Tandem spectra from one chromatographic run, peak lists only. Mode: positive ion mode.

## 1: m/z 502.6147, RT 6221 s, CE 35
mz_array: [484.4556, 485.4385, 305.1669, 456.6593, 441.9429, 306.2783, 453.0578, 466.4694, 234.0095, 363.2580, 385.4119, 403.2599, 427.3021, 435.0947, 318.7945, 459.9306, 328.0441, 302.0383]
intensity_array: [1.000, 0.808, 0.368, 0.246, 0.213, 0.207, 0.170, 0.159, 0.137, 0.109, 0.103, 0.096, 0.096, 0.088, 0.087, 0.085, 0.083, 0.078]

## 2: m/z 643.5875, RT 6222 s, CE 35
mz_array: [625.5172, 624.8112, 312.3780, 585.7041, 597.5306, 626.6048, 599.5414, 415.2941, 607.7000, 580.6782, 579.3936, 583.4657, 515.6713, 593.0188, 511.2702, 593.8423, 611.2258, 427.4664]
intensity_array: [1.000, 0.519, 0.439, 0.300, 0.242, 0.240, 0.236, 0.217, 0.184, 0.172, 0.154, 0.135, 0.126, 0.125, 0.120, 0.120, 0.116, 0.099]

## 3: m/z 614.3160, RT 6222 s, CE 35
mz_array: [596.4971, 595.5175, 567.4928, 553.5640, 568.5099, 441.3411, 509.5872, 597.4095, 307.3153, 483.4213, 371.4313, 481.6802, 569.3100, 425.4138, 555.3857, 411.2169, 431.3221, 564.1899]
intensity_array: [1.000, 0.908, 0.897, 0.649, 0.517, 0.291, 0.282, 0.273, 0.257, 0.215, 0.214, 0.199, 0.193, 0.175, 0.161, 0.161, 0.152, 0.148]

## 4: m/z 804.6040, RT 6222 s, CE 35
mz_array: [787.5519, 786.7434, 327.3235, 527.4445, 591.4370, 743.4764, 785.8222, 501.1929, 759.2885, 746.0056, 760.0662, 655.6046, 329.2593, 741.6738, 459.5203, 562.7766, 353.3640, 485.3156]
intensity_array: [1.000, 0.231, 0.168, 0.168, 0.159, 0.158, 0.140, 0.086, 0.085, 0.078, 0.077, 0.077, 0.072, 0.069, 0.065, 0.065, 0.060, 0.053]

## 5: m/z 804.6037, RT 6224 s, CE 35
mz_array: [787.3310, 785.7700, 591.2819, 746.6827, 743.7949, 745.6334, 501.2540, 352.9197, 729.9604, 629.2633, 687.8237, 527.4205, 748.3278, 645.6959, 761.2348, 459.4829, 441.2989, 397.1382]
intensity_array: [1.000, 0.251, 0.163, 0.130, 0.116, 0.088, 0.086, 0.080, 0.074, 0.073, 0.067, 0.063, 0.058, 0.053, 0.052, 0.050, 0.048, 0.047]

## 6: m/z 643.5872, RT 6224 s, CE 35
mz_array: [625.6072, 312.3627, 624.8659, 626.6522, 599.5164, 383.2895, 596.7415, 579.5795, 555.3787, 415.1870, 597.5961, 575.7354, 513.5316, 585.6985, 607.4914, 416.4175, 317.2498, 509.1274]
intensity_array: [1.000, 0.314, 0.294, 0.282, 0.199, 0.152, 0.149, 0.148, 0.148, 0.138, 0.137, 0.123, 0.123, 0.120, 0.116, 0.093, 0.093, 0.091]

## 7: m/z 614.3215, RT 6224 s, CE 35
mz_array: [596.4892, 595.5438, 567.6657, 553.4908, 568.6010, 550.3470, 525.5856, 597.4916, 509.3063, 513.4627, 441.3343, 397.0372, 415.2885, 539.4761, 555.4465, 582.3004, 365.2682, 497.5244]
intensity_array: [1.000, 0.808, 0.787, 0.264, 0.261, 0.247, 0.245, 0.233, 0.198, 0.191, 0.181, 0.171, 0.168, 0.162, 0.161, 0.161, 0.145, 0.143]

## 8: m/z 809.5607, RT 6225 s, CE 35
mz_array: [613.4139, 791.5759, 463.3977, 659.6470, 764.9722, 790.6323, 765.7969, 596.7329, 271.3247, 766.6867, 375.2205, 720.6600, 478.9860, 777.7361, 537.4498, 616.4342, 483.5114, 577.5720]
intensity_array: [1.000, 0.315, 0.194, 0.157, 0.136, 0.111, 0.105, 0.103, 0.100, 0.100, 0.099, 0.098, 0.092, 0.076, 0.076, 0.076, 0.072, 0.069]

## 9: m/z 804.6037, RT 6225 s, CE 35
mz_array: [787.4859, 591.4046, 788.4796, 759.7586, 786.8494, 309.1599, 328.7106, 769.4868, 485.2254, 741.4875, 755.7669, 778.3323, 506.3193, 773.6769, 652.6097, 548.9229, 745.9003, 657.7216]
intensity_array: [1.000, 0.169, 0.128, 0.085, 0.068, 0.063, 0.057, 0.056, 0.055, 0.047, 0.044, 0.040, 0.038, 0.033, 0.029, 0.029, 0.029, 0.028]

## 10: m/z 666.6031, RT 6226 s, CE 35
mz_array: [648.6353, 647.8428, 649.6313, 610.2247, 579.1187, 440.3409, 384.3168, 516.8968, 436.6833, 509.5026, 521.3815, 416.4733, 630.5954, 544.4028, 566.5131, 534.7050, 560.8763, 477.7050]
intensity_array: [1.000, 0.553, 0.289, 0.146, 0.126, 0.117, 0.114, 0.109, 0.100, 0.097, 0.086, 0.084, 0.081, 0.081, 0.080, 0.079, 0.075, 0.073]

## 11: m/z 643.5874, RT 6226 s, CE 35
mz_array: [625.2333, 625.8738, 585.4440, 597.4116, 624.6157, 626.6793, 415.3111, 596.2528, 599.4594, 575.3491, 455.9770, 611.5995, 447.0759, 469.3862, 451.3953, 594.1937, 345.2882, 607.7258]
intensity_array: [1.000, 0.759, 0.645, 0.553, 0.342, 0.284, 0.264, 0.264, 0.252, 0.248, 0.213, 0.192, 0.190, 0.188, 0.187, 0.170, 0.163, 0.162]

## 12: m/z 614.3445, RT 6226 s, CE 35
mz_array: [596.5089, 595.4663, 567.6118, 307.3480, 568.4666, 597.5502, 423.0578, 582.5635, 564.3184, 569.5104, 532.2250, 372.3704, 558.5770, 335.3235, 525.1886, 555.6096, 479.1257, 365.3010]
intensity_array: [1.000, 0.917, 0.842, 0.648, 0.494, 0.376, 0.309, 0.302, 0.286, 0.264, 0.244, 0.232, 0.194, 0.185, 0.178, 0.166, 0.161, 0.159]

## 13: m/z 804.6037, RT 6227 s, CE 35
mz_array: [787.3472, 788.2479, 591.3997, 759.5527, 528.2018, 743.3780, 778.7562, 309.2156, 649.4081, 328.3711, 741.6422, 592.3996, 745.9404, 762.0618, 353.1993, 699.3289, 330.0665, 529.4534]
intensity_array: [1.000, 0.350, 0.170, 0.164, 0.117, 0.108, 0.089, 0.072, 0.070, 0.066, 0.059, 0.058, 0.057, 0.054, 0.053, 0.051, 0.045, 0.045]

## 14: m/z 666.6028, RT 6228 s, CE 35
mz_array: [648.9478, 649.7386, 607.5891, 609.4028, 623.5322, 621.7383, 540.4855, 650.5330, 465.5263, 532.3503, 565.4583, 555.7620, 625.6510, 336.1158, 388.7098, 521.6803, 397.2399, 579.3513]
intensity_array: [1.000, 0.536, 0.461, 0.259, 0.257, 0.215, 0.196, 0.179, 0.168, 0.145, 0.141, 0.126, 0.117, 0.114, 0.108, 0.107, 0.098, 0.095]

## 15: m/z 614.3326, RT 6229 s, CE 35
mz_array: [596.4109, 595.4969, 567.4456, 568.2092, 553.4435, 555.4578, 509.7731, 564.6940, 569.4095, 577.5341, 597.4081, 371.3129, 582.5934, 550.3144, 372.3973, 466.2026, 557.4402, 415.3530]
intensity_array: [1.000, 0.643, 0.577, 0.347, 0.247, 0.216, 0.209, 0.203, 0.198, 0.194, 0.185, 0.168, 0.144, 0.141, 0.139, 0.121, 0.117, 0.108]

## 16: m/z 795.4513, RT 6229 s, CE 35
mz_array: [749.5209, 495.3976, 549.4240, 469.3506, 523.3283, 423.4183, 477.3458, 777.5583, 613.5175, 776.6878, 695.5739, 736.7195, 295.2396, 713.7462, 745.5469, 451.1012, 323.1700, 763.0997]
intensity_array: [1.000, 0.577, 0.441, 0.429, 0.304, 0.108, 0.064, 0.055, 0.051, 0.046, 0.043, 0.036, 0.033, 0.029, 0.027, 0.024, 0.024, 0.022]

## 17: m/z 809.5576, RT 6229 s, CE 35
mz_array: [613.4727, 791.8749, 790.6818, 577.2863, 759.4677, 766.0297, 748.7556, 483.2870, 695.7068, 423.4049, 763.2554, 419.2214, 703.4492, 594.5509, 549.5106, 615.5482, 463.3062, 705.5949]
intensity_array: [1.000, 0.350, 0.259, 0.239, 0.195, 0.195, 0.189, 0.178, 0.174, 0.167, 0.148, 0.126, 0.123, 0.114, 0.110, 0.109, 0.109, 0.106]

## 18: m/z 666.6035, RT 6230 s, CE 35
mz_array: [648.6578, 647.7252, 554.4021, 324.4036, 211.1656, 622.7004, 606.5295, 478.5866, 609.5209, 631.0674, 607.3977, 268.2249, 477.8765, 621.5843, 517.0452, 552.6334, 595.7105, 503.1866]
intensity_array: [1.000, 0.669, 0.209, 0.202, 0.197, 0.166, 0.128, 0.124, 0.123, 0.116, 0.113, 0.110, 0.109, 0.099, 0.090, 0.084, 0.081, 0.079]

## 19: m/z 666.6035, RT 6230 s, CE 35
mz_array: [649.4685, 648.7016, 311.2286, 605.5377, 465.4432, 607.4152, 626.3774, 650.6852, 640.0259, 579.5999, 481.6783, 524.4093, 483.5010, 533.7530, 639.2933, 409.3126, 371.2648, 319.2020]
intensity_array: [1.000, 0.539, 0.271, 0.173, 0.158, 0.157, 0.127, 0.125, 0.124, 0.118, 0.112, 0.103, 0.098, 0.094, 0.093, 0.090, 0.088, 0.084]

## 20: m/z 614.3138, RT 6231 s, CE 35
mz_array: [567.4808, 596.5008, 595.5099, 568.5694, 553.4180, 550.3333, 483.3121, 597.5261, 564.2665, 509.5994, 526.4968, 525.5065, 582.5994, 555.3787, 465.2686, 569.6116, 557.5110, 577.6273]
intensity_array: [1.000, 0.920, 0.697, 0.630, 0.308, 0.272, 0.265, 0.238, 0.224, 0.218, 0.200, 0.190, 0.182, 0.157, 0.156, 0.154, 0.148, 0.143]

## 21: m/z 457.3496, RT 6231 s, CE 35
mz_array: [261.1884, 439.3878, 315.3077, 407.3415, 397.2175, 207.1030, 393.2415, 425.1371, 411.2697, 309.2343, 383.0790, 331.1656, 353.2637, 351.1194, 369.2662, 262.1827, 399.4354, 329.3501]
intensity_array: [1.000, 0.441, 0.188, 0.169, 0.151, 0.141, 0.140, 0.132, 0.127, 0.086, 0.084, 0.074, 0.074, 0.073, 0.072, 0.070, 0.069, 0.068]

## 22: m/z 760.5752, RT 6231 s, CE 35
mz_array: [743.5724, 701.8428, 742.8901, 741.8156, 713.8120, 702.8636, 329.1215, 699.6059, 447.4891, 669.7529, 714.7439, 509.5090, 700.9686, 716.0405, 587.5748, 547.2782, 647.6011, 744.6498]
intensity_array: [1.000, 0.869, 0.392, 0.318, 0.240, 0.239, 0.184, 0.175, 0.170, 0.166, 0.137, 0.118, 0.118, 0.113, 0.110, 0.108, 0.106, 0.100]

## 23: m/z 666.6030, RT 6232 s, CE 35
mz_array: [649.7929, 648.8066, 311.3793, 623.6821, 625.3922, 605.7781, 565.2866, 593.5409, 527.6818, 607.6205, 621.2795, 650.4510, 579.7730, 465.5155, 375.3344, 435.3799, 379.2355, 631.3713]
intensity_array: [1.000, 0.897, 0.634, 0.354, 0.299, 0.281, 0.235, 0.214, 0.207, 0.189, 0.188, 0.164, 0.162, 0.162, 0.159, 0.154, 0.150, 0.146]

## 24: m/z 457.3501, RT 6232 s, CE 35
mz_array: [261.2046, 439.4246, 315.2567, 411.2999, 207.1042, 331.2267, 440.2933, 438.4817, 426.3475, 383.3530, 369.3110, 424.9718, 237.0890, 393.3120, 406.9719, 310.9679, 262.2164, 421.3076]
intensity_array: [1.000, 0.281, 0.140, 0.114, 0.108, 0.107, 0.107, 0.105, 0.099, 0.080, 0.077, 0.074, 0.072, 0.068, 0.066, 0.065, 0.057, 0.056]

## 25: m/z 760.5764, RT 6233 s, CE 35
mz_array: [701.6668, 742.9603, 741.8208, 743.6553, 715.5877, 702.9365, 699.1797, 659.6334, 447.3098, 389.3795, 559.4025, 397.4310, 328.9457, 547.4460, 671.8818, 587.4551, 451.3264, 655.5306]
intensity_array: [1.000, 0.974, 0.801, 0.777, 0.293, 0.246, 0.158, 0.151, 0.143, 0.136, 0.127, 0.126, 0.123, 0.123, 0.112, 0.112, 0.111, 0.111]

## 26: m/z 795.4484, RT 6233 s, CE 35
mz_array: [749.5594, 469.3951, 495.4576, 549.5189, 523.3752, 423.3378, 695.5581, 613.4698, 777.5178, 269.1870, 477.5156, 776.5904, 735.4061, 737.6794, 738.4686, 751.7643, 295.3067, 669.3199]
intensity_array: [1.000, 0.449, 0.437, 0.391, 0.267, 0.127, 0.091, 0.088, 0.088, 0.065, 0.053, 0.048, 0.046, 0.034, 0.028, 0.026, 0.025, 0.025]

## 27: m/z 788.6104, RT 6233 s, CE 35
mz_array: [769.8791, 743.1738, 741.7235, 770.8546, 752.7313, 730.0429, 676.3376, 771.8775, 525.5723, 477.5533, 507.4092, 535.5247, 727.7637, 614.6340, 732.0800, 369.3017, 373.3784, 642.9025]
intensity_array: [1.000, 0.851, 0.731, 0.434, 0.255, 0.237, 0.232, 0.225, 0.170, 0.166, 0.163, 0.153, 0.146, 0.144, 0.133, 0.129, 0.129, 0.127]

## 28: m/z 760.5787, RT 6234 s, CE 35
mz_array: [743.2906, 742.0031, 701.8075, 699.6165, 702.6970, 328.9339, 713.9407, 672.9031, 700.7237, 547.3113, 659.8495, 401.4201, 601.6624, 655.6146, 658.4340, 697.6667, 715.2643, 416.8713]
intensity_array: [1.000, 0.368, 0.308, 0.163, 0.148, 0.132, 0.111, 0.078, 0.077, 0.073, 0.071, 0.062, 0.060, 0.057, 0.054, 0.053, 0.053, 0.052]

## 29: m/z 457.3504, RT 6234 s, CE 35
mz_array: [261.2206, 439.4044, 315.2971, 207.2154, 262.2261, 410.8249, 397.2737, 438.4160, 413.3444, 369.2769, 309.1107, 393.9303, 377.1154, 325.2241, 421.3492, 223.1425, 425.3012, 401.1189]
intensity_array: [1.000, 0.273, 0.162, 0.160, 0.151, 0.112, 0.104, 0.084, 0.078, 0.075, 0.073, 0.072, 0.068, 0.064, 0.064, 0.062, 0.060, 0.058]

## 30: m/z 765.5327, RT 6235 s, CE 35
mz_array: [569.5502, 746.8354, 747.7261, 419.2347, 723.0193, 551.3874, 721.6828, 570.6004, 509.7408, 729.1692, 687.3253, 420.3503, 719.4208, 748.4898, 571.8555, 434.7928, 720.6042, 662.0164]
intensity_array: [1.000, 0.706, 0.432, 0.379, 0.321, 0.314, 0.308, 0.307, 0.291, 0.287, 0.278, 0.276, 0.234, 0.213, 0.212, 0.207, 0.199, 0.195]

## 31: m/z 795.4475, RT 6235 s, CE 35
mz_array: [749.5709, 495.3954, 549.5006, 469.3434, 523.3892, 695.5666, 423.2734, 776.7602, 613.4721, 477.3982, 295.1763, 750.5399, 505.5816, 623.0439, 564.5640, 681.0239, 369.3309, 661.6503]
intensity_array: [1.000, 0.656, 0.500, 0.480, 0.293, 0.124, 0.110, 0.065, 0.057, 0.051, 0.045, 0.041, 0.031, 0.029, 0.028, 0.028, 0.028, 0.027]

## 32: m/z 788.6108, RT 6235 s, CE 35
mz_array: [770.8419, 769.7780, 742.7161, 729.8705, 741.8741, 684.9657, 535.5355, 553.7986, 731.5359, 772.7725, 557.5895, 743.6743, 547.3456, 565.2170, 728.8909, 700.9286, 572.7828, 683.6931]
intensity_array: [1.000, 0.937, 0.874, 0.435, 0.413, 0.333, 0.331, 0.273, 0.256, 0.239, 0.235, 0.228, 0.227, 0.216, 0.199, 0.197, 0.191, 0.179]

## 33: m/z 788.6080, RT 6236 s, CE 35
mz_array: [770.8611, 769.7869, 741.8668, 743.7589, 743.0478, 729.6669, 732.5627, 727.9265, 752.0131, 688.7615, 726.9452, 477.1575, 567.7652, 655.8306, 745.9498, 391.7808, 744.9154, 555.8625]
intensity_array: [1.000, 0.906, 0.871, 0.702, 0.677, 0.501, 0.317, 0.294, 0.273, 0.246, 0.246, 0.242, 0.225, 0.197, 0.192, 0.180, 0.167, 0.162]

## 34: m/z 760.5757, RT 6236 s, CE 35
mz_array: [743.3746, 744.3693, 702.7448, 547.2701, 587.6301, 717.7919, 701.4615, 309.2944, 491.6671, 699.0762, 716.5244, 559.4574, 683.4481, 589.4423, 480.3915, 703.6914, 265.1516, 397.3586]
intensity_array: [1.000, 0.173, 0.170, 0.091, 0.086, 0.077, 0.076, 0.069, 0.065, 0.063, 0.062, 0.061, 0.059, 0.056, 0.056, 0.052, 0.047, 0.047]

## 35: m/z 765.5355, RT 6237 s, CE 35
mz_array: [569.5012, 747.8221, 746.7027, 701.6080, 721.8793, 551.1744, 660.9349, 435.2458, 719.8855, 287.0691, 561.4514, 677.6434, 748.6425, 704.6512, 722.6650, 706.9996, 534.8636, 447.2847]
intensity_array: [1.000, 0.662, 0.635, 0.546, 0.540, 0.411, 0.374, 0.373, 0.347, 0.333, 0.299, 0.260, 0.228, 0.228, 0.219, 0.218, 0.214, 0.196]

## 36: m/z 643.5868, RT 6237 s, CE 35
mz_array: [626.5038, 625.5174, 627.4589, 585.6887, 599.4957, 389.3042, 587.6540, 586.6533, 583.6792, 476.7875, 595.4552, 562.0688, 556.3088, 600.3139, 407.3438, 563.4102, 569.1912, 527.4187]
intensity_array: [1.000, 0.650, 0.544, 0.333, 0.275, 0.249, 0.223, 0.190, 0.178, 0.166, 0.158, 0.157, 0.147, 0.141, 0.140, 0.138, 0.136, 0.121]

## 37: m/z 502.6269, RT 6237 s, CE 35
mz_array: [484.4234, 485.3844, 438.9503, 444.4860, 458.5307, 445.4150, 305.3569, 466.2668, 353.4097, 421.2216, 303.1901, 301.3148, 456.1461, 446.4671, 255.1013, 306.0805, 384.2768, 354.2678]
intensity_array: [1.000, 0.293, 0.218, 0.200, 0.198, 0.181, 0.177, 0.163, 0.143, 0.120, 0.119, 0.117, 0.115, 0.112, 0.109, 0.104, 0.094, 0.093]

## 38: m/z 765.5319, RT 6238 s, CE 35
mz_array: [419.4702, 715.5605, 746.6566, 747.6312, 719.5548, 705.5740, 569.6194, 533.2695, 721.0339, 659.6638, 718.9231, 733.9241, 721.8591, 664.7457, 606.5569, 536.6116, 720.3466, 722.6777]
intensity_array: [1.000, 0.686, 0.673, 0.539, 0.442, 0.434, 0.425, 0.316, 0.311, 0.250, 0.234, 0.215, 0.214, 0.214, 0.197, 0.179, 0.177, 0.176]

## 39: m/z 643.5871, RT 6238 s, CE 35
mz_array: [625.9028, 626.6451, 627.3561, 327.2342, 585.6183, 587.4492, 597.9451, 581.5226, 601.8171, 312.2853, 595.5718, 586.6191, 435.2238, 523.2961, 331.3738, 594.5707, 427.5206, 326.2064]
intensity_array: [1.000, 0.694, 0.612, 0.373, 0.299, 0.223, 0.221, 0.218, 0.208, 0.201, 0.162, 0.161, 0.147, 0.132, 0.124, 0.123, 0.122, 0.121]

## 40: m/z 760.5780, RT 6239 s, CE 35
mz_array: [743.6766, 743.0052, 744.4446, 702.7295, 745.3506, 547.2787, 703.6674, 491.0925, 715.8449, 604.4115, 631.6542, 717.1205, 560.6095, 643.4767, 700.9476, 551.5908, 285.1040, 699.6202]
intensity_array: [1.000, 0.617, 0.294, 0.220, 0.144, 0.139, 0.133, 0.110, 0.105, 0.093, 0.092, 0.080, 0.072, 0.072, 0.065, 0.062, 0.062, 0.062]

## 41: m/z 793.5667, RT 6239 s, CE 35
mz_array: [563.5568, 621.4689, 679.6730, 564.4930, 717.7393, 505.4575, 389.3907, 447.4886, 735.6097, 561.5880, 659.6830, 747.3565, 427.4373, 543.5316, 331.2697, 775.6579, 680.6750, 601.5535]
intensity_array: [1.000, 0.909, 0.558, 0.467, 0.411, 0.369, 0.350, 0.340, 0.316, 0.309, 0.296, 0.286, 0.275, 0.273, 0.272, 0.269, 0.266, 0.252]

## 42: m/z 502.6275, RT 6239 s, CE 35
mz_array: [484.3631, 485.4820, 306.1563, 305.2936, 453.1649, 307.2630, 456.4162, 458.4574, 435.3420, 444.4399, 439.1893, 427.4791, 385.1829, 254.2269, 471.1972, 195.0511, 412.8936, 409.1526]
intensity_array: [1.000, 0.630, 0.347, 0.347, 0.304, 0.255, 0.233, 0.228, 0.219, 0.186, 0.178, 0.173, 0.162, 0.162, 0.153, 0.149, 0.130, 0.113]

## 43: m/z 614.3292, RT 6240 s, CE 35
mz_array: [595.4189, 596.4194, 567.6873, 568.7124, 307.3682, 525.4195, 597.5200, 532.4381, 564.2440, 569.7280, 509.4913, 514.4001, 381.3047, 553.2414, 441.3199, 526.5688, 350.6993, 539.5807]
intensity_array: [1.000, 0.999, 0.825, 0.582, 0.552, 0.303, 0.258, 0.237, 0.222, 0.204, 0.203, 0.199, 0.187, 0.179, 0.179, 0.178, 0.170, 0.167]

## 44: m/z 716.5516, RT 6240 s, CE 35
mz_array: [699.4308, 697.5737, 698.6957, 657.1906, 658.2420, 669.8410, 463.5055, 405.4028, 393.6743, 627.7574, 659.7218, 655.4976, 642.7777, 460.6705, 671.5242, 672.5554, 567.4728, 351.0787]
intensity_array: [1.000, 0.849, 0.696, 0.432, 0.355, 0.328, 0.218, 0.201, 0.192, 0.161, 0.158, 0.152, 0.151, 0.141, 0.131, 0.128, 0.121, 0.120]

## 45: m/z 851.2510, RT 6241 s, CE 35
mz_array: [833.4326, 805.5400, 568.7656, 832.4522, 747.4750, 763.3732, 751.7987, 629.3072, 710.7978, 771.7803, 806.6537, 803.0112, 776.6876, 748.7620, 678.7504, 807.5477, 660.8290, 691.5495]
intensity_array: [1.000, 0.904, 0.611, 0.584, 0.468, 0.442, 0.438, 0.426, 0.411, 0.378, 0.373, 0.346, 0.345, 0.334, 0.330, 0.323, 0.260, 0.249]

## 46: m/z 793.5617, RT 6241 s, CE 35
mz_array: [563.4943, 621.6249, 679.7001, 447.3163, 774.8721, 543.5187, 601.5437, 719.0032, 564.6288, 622.6285, 659.7018, 389.4033, 331.1379, 737.6411, 660.6508, 561.6309, 747.7826, 619.6699]
intensity_array: [1.000, 0.933, 0.680, 0.664, 0.409, 0.297, 0.264, 0.254, 0.252, 0.250, 0.237, 0.222, 0.187, 0.184, 0.182, 0.176, 0.172, 0.161]

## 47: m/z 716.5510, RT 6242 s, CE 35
mz_array: [699.3626, 697.6407, 698.6265, 658.6813, 657.8552, 657.0264, 600.6029, 339.0991, 279.1238, 656.2017, 616.0251, 463.5477, 625.8030, 499.6012, 474.2137, 655.5685, 674.0556, 670.8525]
intensity_array: [1.000, 0.432, 0.227, 0.154, 0.139, 0.123, 0.113, 0.087, 0.085, 0.084, 0.083, 0.079, 0.072, 0.070, 0.068, 0.068, 0.068, 0.066]

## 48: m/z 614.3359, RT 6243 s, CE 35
mz_array: [596.5314, 595.6219, 567.4994, 568.4533, 582.2597, 553.5211, 555.4758, 597.5087, 564.3244, 539.3566, 337.4050, 577.6005, 550.4338, 511.5460, 221.2172, 526.4509, 513.4428, 510.6901]
intensity_array: [1.000, 0.906, 0.831, 0.324, 0.291, 0.276, 0.271, 0.268, 0.268, 0.197, 0.187, 0.185, 0.179, 0.156, 0.153, 0.145, 0.142, 0.138]

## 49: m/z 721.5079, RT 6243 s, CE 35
mz_array: [703.6982, 702.8284, 525.4379, 391.4094, 677.7548, 661.6447, 548.1341, 420.6528, 395.6550, 675.1553, 659.3942, 678.7501, 619.6373, 685.8868, 464.3546, 560.1065, 545.4636, 652.6794]
intensity_array: [1.000, 0.855, 0.572, 0.516, 0.417, 0.292, 0.280, 0.274, 0.235, 0.233, 0.225, 0.210, 0.202, 0.202, 0.194, 0.193, 0.189, 0.177]

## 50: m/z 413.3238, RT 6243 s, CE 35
mz_array: [395.3644, 217.1458, 325.2867, 367.2089, 354.9474, 353.2182, 297.1675, 311.1500, 368.3644, 339.9362, 377.2646, 339.1371, 382.2662, 223.0866, 396.3521, 381.3587, 385.4655, 251.0584]
intensity_array: [1.000, 0.552, 0.267, 0.219, 0.173, 0.159, 0.157, 0.152, 0.146, 0.144, 0.130, 0.125, 0.121, 0.107, 0.097, 0.095, 0.094, 0.091]

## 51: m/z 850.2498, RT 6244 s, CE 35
mz_array: [832.5200, 831.5608, 567.6053, 636.5847, 525.2462, 789.4357, 761.6978, 787.6163, 645.5626, 545.4526, 568.6600, 499.6553, 550.4066, 786.5778, 793.6846, 459.2152, 779.5421, 691.8824]
intensity_array: [1.000, 0.959, 0.584, 0.419, 0.375, 0.373, 0.331, 0.331, 0.322, 0.270, 0.262, 0.257, 0.242, 0.234, 0.230, 0.213, 0.213, 0.194]

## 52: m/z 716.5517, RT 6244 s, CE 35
mz_array: [699.3986, 671.3803, 698.3468, 697.1750, 508.9592, 329.0456, 669.8095, 615.7883, 653.8391, 629.7282, 655.6440, 609.6151, 503.2609, 258.3154, 672.5430, 645.9484, 572.0287, 675.5121]
intensity_array: [1.000, 0.415, 0.383, 0.181, 0.142, 0.128, 0.124, 0.115, 0.113, 0.112, 0.112, 0.111, 0.101, 0.091, 0.086, 0.085, 0.079, 0.069]

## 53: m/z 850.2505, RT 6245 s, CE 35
mz_array: [832.4516, 831.6651, 635.7562, 803.8389, 568.4258, 567.3752, 800.5965, 700.5090, 761.9341, 775.7795, 677.6016, 789.5422, 675.3931, 620.6118, 790.6502, 645.5588, 689.6007, 513.6109]
intensity_array: [1.000, 0.758, 0.751, 0.489, 0.455, 0.440, 0.403, 0.372, 0.350, 0.343, 0.281, 0.272, 0.239, 0.225, 0.225, 0.214, 0.204, 0.203]

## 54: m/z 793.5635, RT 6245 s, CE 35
mz_array: [621.7419, 563.6516, 679.6773, 601.5587, 775.8431, 717.7078, 505.4542, 659.5843, 774.9119, 622.6863, 389.3925, 564.5591, 680.6556, 331.4105, 737.7032, 485.4382, 501.5944, 718.7968]
intensity_array: [1.000, 0.979, 0.736, 0.655, 0.563, 0.518, 0.494, 0.479, 0.432, 0.363, 0.316, 0.277, 0.266, 0.260, 0.242, 0.232, 0.229, 0.225]

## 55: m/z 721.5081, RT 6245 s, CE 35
mz_array: [703.6528, 525.6050, 702.7969, 661.6436, 677.8201, 450.5155, 589.2938, 375.3326, 463.4989, 675.4419, 633.5478, 659.5580, 662.7744, 575.6345, 678.6083, 660.9114, 315.0660, 685.7582]
intensity_array: [1.000, 0.418, 0.417, 0.275, 0.269, 0.261, 0.224, 0.219, 0.211, 0.199, 0.190, 0.179, 0.173, 0.172, 0.159, 0.154, 0.151, 0.143]

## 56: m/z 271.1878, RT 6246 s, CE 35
mz_array: [253.1120, 158.1735, 169.1246, 196.9696, 254.2134, 211.2190, 181.0997, 210.1437, 119.1509, 130.1127, 212.1326, 159.1414, 124.1315, 255.2808, 134.8215, 223.8539, 214.2008, 123.1101]
intensity_array: [1.000, 0.337, 0.231, 0.221, 0.186, 0.174, 0.154, 0.133, 0.111, 0.108, 0.105, 0.094, 0.083, 0.081, 0.066, 0.066, 0.065, 0.065]

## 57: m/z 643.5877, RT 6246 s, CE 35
mz_array: [625.4042, 624.6367, 626.3040, 596.6790, 597.5516, 585.6198, 593.0621, 331.2856, 437.4537, 579.4875, 527.6431, 423.3051, 455.6593, 582.9376, 583.8822, 519.2848, 598.6462, 220.9802]
intensity_array: [1.000, 0.633, 0.256, 0.241, 0.240, 0.232, 0.204, 0.148, 0.144, 0.142, 0.142, 0.136, 0.126, 0.119, 0.118, 0.112, 0.108, 0.095]

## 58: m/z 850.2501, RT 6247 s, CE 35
mz_array: [831.9320, 567.7612, 636.3984, 789.7267, 813.6866, 635.3148, 832.6926, 775.5692, 525.5299, 763.6445, 715.9374, 597.8263, 580.5947, 551.4344, 564.7720, 535.5425, 598.5949, 787.6844]
intensity_array: [1.000, 0.684, 0.435, 0.322, 0.292, 0.278, 0.231, 0.189, 0.188, 0.161, 0.149, 0.148, 0.144, 0.136, 0.135, 0.128, 0.126, 0.123]

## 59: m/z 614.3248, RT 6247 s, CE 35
mz_array: [567.5251, 596.3688, 595.4579, 568.4760, 553.5401, 509.6642, 481.2589, 555.4684, 577.4453, 550.3532, 483.0296, 564.4970, 525.3536, 367.2788, 293.2476, 510.8762, 415.3229, 578.4535]
intensity_array: [1.000, 0.861, 0.688, 0.458, 0.452, 0.281, 0.194, 0.164, 0.157, 0.148, 0.142, 0.141, 0.132, 0.129, 0.128, 0.128, 0.127, 0.119]

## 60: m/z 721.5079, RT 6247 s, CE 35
mz_array: [703.6052, 525.4483, 702.6721, 661.7963, 375.4103, 677.7041, 646.4706, 437.4343, 287.2569, 428.4639, 309.3717, 630.4724, 531.3621, 575.5433, 378.4592, 674.8149, 660.7943, 503.3406]
intensity_array: [1.000, 0.906, 0.627, 0.342, 0.244, 0.202, 0.195, 0.183, 0.175, 0.162, 0.142, 0.137, 0.135, 0.135, 0.122, 0.121, 0.114, 0.112]

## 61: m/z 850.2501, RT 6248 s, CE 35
mz_array: [832.6927, 833.7263, 804.4986, 445.4655, 459.4626, 355.2676, 568.6596, 793.7929, 806.3643, 807.9096, 510.2014, 610.4390, 464.4816, 792.7959, 763.8119, 657.6436, 805.3702, 801.6843]
intensity_array: [1.000, 0.907, 0.473, 0.385, 0.354, 0.350, 0.334, 0.315, 0.302, 0.284, 0.271, 0.266, 0.248, 0.242, 0.236, 0.235, 0.232, 0.219]

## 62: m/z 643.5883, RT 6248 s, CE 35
mz_array: [625.4474, 624.7187, 335.3941, 597.5169, 585.5879, 593.4542, 626.4207, 312.3773, 582.9146, 555.4333, 389.3735, 596.6722, 599.6418, 611.5829, 583.7073, 455.5292, 415.2768, 283.0517]
intensity_array: [1.000, 0.465, 0.366, 0.279, 0.269, 0.255, 0.253, 0.243, 0.210, 0.209, 0.189, 0.178, 0.170, 0.152, 0.149, 0.146, 0.141, 0.136]

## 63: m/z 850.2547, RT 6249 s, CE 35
mz_array: [833.6434, 834.7640, 807.7654, 815.6409, 657.7201, 419.2938, 806.6510, 805.7568, 363.3586, 568.9440, 793.7476, 541.5281, 696.7287, 637.6629, 809.9557, 791.3478, 661.6778, 821.7004]
intensity_array: [1.000, 0.314, 0.299, 0.260, 0.245, 0.236, 0.211, 0.211, 0.204, 0.189, 0.187, 0.179, 0.173, 0.168, 0.154, 0.149, 0.144, 0.136]

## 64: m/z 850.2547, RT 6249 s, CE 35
mz_array: [832.8527, 814.5937, 833.6674, 804.9100, 749.2646, 769.5441, 762.8267, 647.3493, 762.0037, 822.8420, 636.8474, 574.7081, 805.7602, 637.6887, 750.7994, 628.7913, 806.8616, 735.5848]
intensity_array: [1.000, 0.529, 0.492, 0.308, 0.287, 0.279, 0.263, 0.239, 0.234, 0.228, 0.224, 0.215, 0.213, 0.189, 0.187, 0.186, 0.180, 0.178]

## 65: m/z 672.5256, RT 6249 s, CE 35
mz_array: [625.7167, 653.7441, 654.5742, 340.3933, 655.6585, 615.2599, 567.5468, 407.3002, 626.7210, 497.4202, 663.9864, 501.1931, 614.4308, 583.7068, 627.6015, 530.1787, 421.1056, 438.8032]
intensity_array: [1.000, 0.919, 0.814, 0.506, 0.482, 0.404, 0.379, 0.329, 0.292, 0.255, 0.253, 0.243, 0.235, 0.210, 0.202, 0.192, 0.182, 0.162]

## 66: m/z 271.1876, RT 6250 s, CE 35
mz_array: [253.0726, 254.0978, 158.1160, 225.1814, 197.0448, 229.1328, 122.9588, 183.0068, 213.1172, 243.2618, 228.2807, 193.1015, 130.0341, 165.1537, 175.0406, 173.0857, 244.2295, 186.9485]
intensity_array: [1.000, 0.264, 0.200, 0.173, 0.171, 0.157, 0.140, 0.115, 0.112, 0.109, 0.088, 0.085, 0.083, 0.081, 0.080, 0.072, 0.069, 0.068]

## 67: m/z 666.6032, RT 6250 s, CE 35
mz_array: [648.7187, 608.6402, 478.4489, 340.2870, 311.3065, 647.9467, 437.2936, 479.3579, 623.5352, 324.3628, 474.5640, 381.2618, 625.4876, 551.6140, 639.0737, 455.4331, 609.7095, 605.1500]
intensity_array: [1.000, 0.210, 0.179, 0.152, 0.144, 0.132, 0.124, 0.116, 0.107, 0.094, 0.087, 0.086, 0.080, 0.072, 0.072, 0.064, 0.064, 0.063]

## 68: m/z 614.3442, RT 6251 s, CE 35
mz_array: [595.7647, 567.5983, 564.3205, 307.3159, 568.6347, 596.6116, 597.4939, 415.3030, 525.5143, 550.4672, 556.5488, 369.0210, 469.1749, 553.4149, 569.6459, 509.7939, 482.4793, 192.8895]
intensity_array: [1.000, 0.639, 0.350, 0.347, 0.329, 0.327, 0.271, 0.229, 0.217, 0.193, 0.183, 0.177, 0.175, 0.170, 0.164, 0.154, 0.143, 0.138]

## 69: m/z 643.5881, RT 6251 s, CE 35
mz_array: [624.9527, 625.6409, 335.3096, 585.4725, 626.5102, 611.4796, 593.3347, 612.4235, 597.7070, 596.7034, 529.4221, 552.6389, 331.1873, 583.7162, 555.7994, 389.4250, 301.2524, 613.5839]
intensity_array: [1.000, 0.995, 0.408, 0.340, 0.324, 0.286, 0.246, 0.230, 0.222, 0.211, 0.203, 0.171, 0.165, 0.159, 0.154, 0.151, 0.150, 0.136]

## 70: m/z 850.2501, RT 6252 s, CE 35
mz_array: [833.7061, 657.4237, 806.7341, 834.7087, 794.8602, 817.8008, 737.3453, 775.7328, 373.1501, 771.7736, 808.0816, 789.5871, 673.5267, 806.0436, 503.6702, 507.2032, 692.8802, 355.2454]
intensity_array: [1.000, 0.438, 0.374, 0.370, 0.323, 0.316, 0.273, 0.257, 0.227, 0.222, 0.220, 0.219, 0.209, 0.208, 0.207, 0.202, 0.190, 0.186]

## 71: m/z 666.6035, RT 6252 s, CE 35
mz_array: [648.6912, 610.4926, 621.6291, 513.7737, 549.7417, 296.2833, 506.8098, 609.0799, 595.5988, 324.2194, 577.1355, 389.3270, 521.3798, 630.1610, 647.7384, 493.5706, 606.4583, 442.2672]
intensity_array: [1.000, 0.267, 0.263, 0.227, 0.214, 0.207, 0.186, 0.184, 0.177, 0.168, 0.167, 0.162, 0.155, 0.149, 0.143, 0.141, 0.131, 0.118]

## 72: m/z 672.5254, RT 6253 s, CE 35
mz_array: [655.0418, 655.6905, 625.7165, 626.7943, 653.7290, 341.2998, 340.3552, 614.8764, 329.1797, 611.4863, 613.8424, 459.4796, 567.7373, 528.4108, 265.1425, 284.9731, 392.7648, 389.3779]
intensity_array: [1.000, 0.486, 0.439, 0.276, 0.234, 0.215, 0.168, 0.165, 0.130, 0.123, 0.116, 0.109, 0.105, 0.099, 0.090, 0.090, 0.088, 0.083]

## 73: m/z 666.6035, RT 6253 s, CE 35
mz_array: [648.9020, 649.6829, 465.4764, 311.3877, 607.6816, 621.5002, 623.3917, 622.6353, 635.5013, 341.1928, 617.5140, 565.4101, 297.2905, 337.3457, 421.4777, 521.7133, 325.1309, 610.8709]
intensity_array: [1.000, 0.906, 0.331, 0.302, 0.302, 0.218, 0.180, 0.155, 0.150, 0.140, 0.130, 0.130, 0.129, 0.123, 0.123, 0.120, 0.118, 0.111]

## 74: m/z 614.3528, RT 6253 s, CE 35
mz_array: [595.5648, 567.6659, 596.4233, 307.3796, 553.3327, 597.3598, 311.1938, 509.5222, 568.5168, 577.5654, 467.5557, 524.9440, 564.3847, 325.1608, 525.7029, 415.6895, 555.5368, 359.3311]
intensity_array: [1.000, 0.744, 0.719, 0.552, 0.432, 0.235, 0.191, 0.181, 0.180, 0.179, 0.163, 0.159, 0.152, 0.150, 0.148, 0.142, 0.136, 0.133]

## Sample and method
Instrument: LTQ-FT (Thermo Fisher Scientific)
Sample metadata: a blank or control run
Study: LC-MS analysis of parsley
Accession: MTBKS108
